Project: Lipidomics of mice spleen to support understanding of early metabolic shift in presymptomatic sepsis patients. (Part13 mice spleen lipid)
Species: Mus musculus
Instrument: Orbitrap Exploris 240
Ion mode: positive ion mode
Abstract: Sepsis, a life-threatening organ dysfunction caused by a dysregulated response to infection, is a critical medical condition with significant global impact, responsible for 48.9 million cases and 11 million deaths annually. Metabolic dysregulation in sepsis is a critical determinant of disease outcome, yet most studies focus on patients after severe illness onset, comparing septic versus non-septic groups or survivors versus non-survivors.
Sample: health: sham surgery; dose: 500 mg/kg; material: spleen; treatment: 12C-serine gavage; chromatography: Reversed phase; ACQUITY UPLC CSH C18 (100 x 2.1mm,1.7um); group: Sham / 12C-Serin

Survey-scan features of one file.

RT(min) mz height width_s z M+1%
15.78 823.679 1.3e6 5 1 58
15.78 874.786 8.4e5 5 1 60
15.78 839.655 7.7e5 5 1 53
15.78 860.770 4.3e5 5 1 61
15.79 920.771 4.9e5 5 - -
15.82 844.739 5.0e6 6 1 56
15.82 849.694 2.2e6 6 1 57
15.82 865.669 1.3e6 7 1 62
15.82 886.786 8.8e5 6 1 60
15.83 900.800 1.3e6 8 1 56
15.86 875.710 3.9e6 7 1 59
15.86 1276.353 3.0e6 4 1 120
15.86 891.684 2.3e6 7 1 60
15.86 913.805 9.3e5 7 1 38
15.86 1332.417 6.9e5 3 1 115
15.88 924.801 2.7e6 4 1 65
15.88 1260.413 6.4e5 4 1 103
15.88 1175.319 4.2e5 4 2 214
15.89 901.726 6.1e6 5 1 60
15.89 917.700 3.9e6 5 1 59
15.89 938.818 2.5e6 5 1 73
15.89 912.802 1.5e6 7 - -
15.90 952.833 3.7e6 4 1 65
15.90 926.816 2.5e6 7 1 59
15.91 728.659 1.5e6 10 1 49
15.91 683.601 1.2e6 10 1 49
15.92 756.690 5.6e6 6 1 52
15.92 705.583 5.2e6 10 1 47
15.92 1379.459 4.6e6 3 1 106
15.92 1378.458 3.2e6 4 - -
15.92 742.675 2.1e6 10 1 59
15.92 721.553 1.3e6 9 1 48
15.92 1435.522 8.7e5 3 1 98
15.92 920.770 7.8e5 4 1 54
15.92 1434.520 6.0e5 3 - -
15.93 946.785 3.9e5 4 1 69
15.95 832.739 4.1e5 5 1 51
15.97 862.270 5.6e5 3 2 150
15.99 858.755 6.5e5 5 1 62
16.02 884.770 4.7e5 5 1 59
16.04 1406.435 4.7e5 4 - -
16.05 1351.373 2.8e6 4 1 112
16.05 1350.372 2.1e6 4 - -
16.05 1407.436 7.6e5 3 1 105
16.06 794.723 2.1e6 5 1 60
16.06 799.679 1.0e6 4 1 58
16.06 850.784 9.5e5 5 1 59
16.06 768.708 6.7e5 9 1 66
16.06 927.742 5.2e5 5 1 64
16.06 815.653 5.0e5 4 1 50
16.06 1335.433 4.6e5 3 1 106
16.06 943.715 4.6e5 4 1 57
16.06 836.770 4.5e5 5 1 57
16.07 922.786 1.2e6 4 1 66
16.07 952.832 4.8e5 4 1 65
16.07 978.847 3.8e5 4 1 72
16.09 825.694 3.7e6 5 1 53
16.09 876.800 3.4e6 5 1 58
16.09 1452.477 2.1e6 4 1 129
16.09 841.668 1.7e6 5 1 56
16.09 862.786 1.6e6 5 1 59
16.12 867.684 5.3e6 4 1 53
16.12 888.802 4.5e6 4 1 64
16.12 900.279 2.9e6 3 1 78
16.12 899.279 1.3e6 3 - -
16.16 926.817 5.3e6 4 1 59
16.16 202.078 2.0e6 7 1 12
16.16 203.086 3.8e5 5 - -
16.16 945.722 3.7e5 8 1 55
16.17 940.833 6.0e6 4 1 63
16.17 919.715 5.3e6 5 1 60
16.17 913.796 4.4e5 4 - -
16.17 982.879 3.8e5 4 1 64
16.18 782.723 4.9e5 9 - -
16.19 896.770 5.4e5 4 1 64
16.21 922.786 7.1e5 4 1 67
16.22 924.801 9.9e5 7 1 67
16.22 1480.454 3.9e5 3 1 140
16.22 929.757 3.9e5 5 1 56
16.23 1424.391 1.8e6 3 1 130
16.25 1100.313 5.8e6 3 2 210
16.25 936.789 2.9e6 3 2 125
16.25 936.289 1.5e6 3 - -
16.25 839.710 4.3e5 5 1 59
16.27 860.771 1.4e6 4 1 63
16.27 865.726 7.1e5 4 1 58
16.27 881.700 4.1e5 4 1 54
16.28 886.786 7.9e5 6 1 64
16.28 891.742 3.7e5 6 1 69
16.36 1137.321 3.5e6 4 2 213
16.36 850.728 3.3e6 4 1 50
16.37 871.846 3.8e6 4 1 59
16.37 857.830 2.5e6 4 1 59
16.37 828.791 1.3e6 4 - -
16.37 843.684 1.1e6 3 1 51
16.37 833.748 4.9e5 3 - -
16.37 884.855 4.8e5 4 - -
16.37 856.818 4.2e5 4 - -
16.38 827.710 2.9e6 4 1 54
16.38 973.298 1.6e6 3 2 180
16.38 864.801 1.4e6 4 1 61
16.38 1499.410 8.4e5 3 - -
16.38 1498.410 5.6e5 3 - -
16.38 801.693 4.9e5 5 1 65
16.40 878.815 3.3e6 5 1 52
16.40 869.700 3.3e6 5 1 57
16.40 852.797 7.8e5 5 1 45
16.41 796.739 1.2e6 6 1 62
16.42 890.817 5.5e6 5 1 55
16.42 1361.368 4.0e5 3 2 113
16.43 202.078 1.9e6 5 1 12
16.43 203.086 5.0e5 4 - -
16.44 942.849 4.9e6 5 1 69
16.44 928.832 3.9e6 4 1 57
16.44 915.815 3.9e5 5 - -
16.45 921.731 3.4e6 5 1 66
16.45 926.817 2.0e6 4 1 68
16.46 1174.331 2.8e6 3 2 212
16.46 982.880 5.3e5 4 1 74
16.46 482.405 4.4e5 383 - -
16.47 931.774 5.7e5 4 1 56
16.51 1010.307 1.0e6 3 2 181
16.53 836.770 4.1e5 6 1 58
16.54 810.755 6.0e5 9 1 59
16.54 867.741 3.9e5 5 1 59
16.55 862.786 7.7e5 5 1 54
16.56 888.802 7.4e5 5 1 65
16.57 1211.841 3.9e6 3 2 163
16.57 1211.340 1.6e6 3 - -
16.57 893.757 4.5e5 5 1 59
16.62 1047.317 6.6e5 4 2 201
16.66 1248.850 2.8e6 3 2 162
16.66 1248.350 1.1e6 3 - -
16.69 906.848 4.0e6 4 1 58
16.69 855.741 3.2e6 4 1 53
16.69 918.849 3.0e6 4 1 63
16.69 897.731 3.0e6 4 1 60
16.69 892.833 1.4e6 4 1 66
16.69 871.716 1.4e6 5 1 55
16.69 880.832 1.2e6 5 1 49
16.69 829.726 7.7e5 5 1 55
16.70 958.880 4.3e6 5 1 64
16.70 907.773 3.7e6 5 1 61
16.70 824.770 2.1e6 5 1 59
16.70 923.747 2.0e6 5 1 57
16.70 944.864 1.8e6 5 1 59
16.70 928.833 1.5e6 4 1 68
16.70 930.847 1.5e6 4 1 53
16.70 866.818 3.7e5 5 1 79
16.71 984.895 5.4e5 4 1 67
16.71 933.790 4.3e5 4 1 56
16.72 1084.326 5.5e5 3 2 176
16.75 1285.860 2.1e6 3 2 163
16.75 1285.360 8.3e5 3 - -
16.82 1121.836 7.1e5 3 2 165
16.83 838.786 3.7e5 8 1 56
16.84 1322.869 1.5e6 3 2 162
16.84 1322.369 5.0e5 3 - -
16.86 1338.278 1.9e6 3 1 96
16.86 1333.322 1.6e6 3 1 96
16.86 369.352 1.2e6 3 1 28
16.86 675.679 5.6e5 3 1 45
16.86 1354.253 4.3e5 3 1 83
16.86 680.634 3.7e5 3 1 40
16.92 1158.845 5.7e5 3 2 147
16.92 1359.379 4.2e5 3 2 252
16.95 904.833 1.0e6 5 1 64
16.95 878.817 7.9e5 5 1 61
16.95 909.788 5.5e5 4 1 57
16.95 960.896 5.3e5 4 1 65
16.95 934.879 4.1e5 5 1 66
16.95 883.773 3.9e5 5 1 64
16.96 852.802 8.6e5 5 1 58
16.96 908.864 5.0e5 5 1 55
16.96 857.757 4.5e5 5 1 61
17.00 1396.887 8.0e5 3 2 177
17.22 880.833 5.8e5 4 1 64
17.22 936.896 3.8e5 4 1 63
19.91 228.105 7.8e5 192 - -
20.13 371.240 4.5e5 257 - -
20.83 721.579 3.9e5 298 - -
20.98 304.300 4.0e5 11 1 19
21.00 388.394 2.9e6 205 1 30
21.00 360.363 1.5e6 138 1 27
21.01 295.957 5.3e5 9 - -
21.01 488.301 3.9e5 3 - -
21.02 226.952 1.4e6 9 1 4
21.02 362.926 4.8e5 7 - -
21.02 272.944 4.8e5 8 1 17
21.03 430.914 6.8e5 7 1 9
21.03 395.411 4.2e5 3 1 28
21.03 498.901 4.2e5 6 - -
21.03 566.889 3.7e5 6 - -
21.04 288.922 8.2e5 12 1 5
21.31 467.801 4.2e5 5 - -
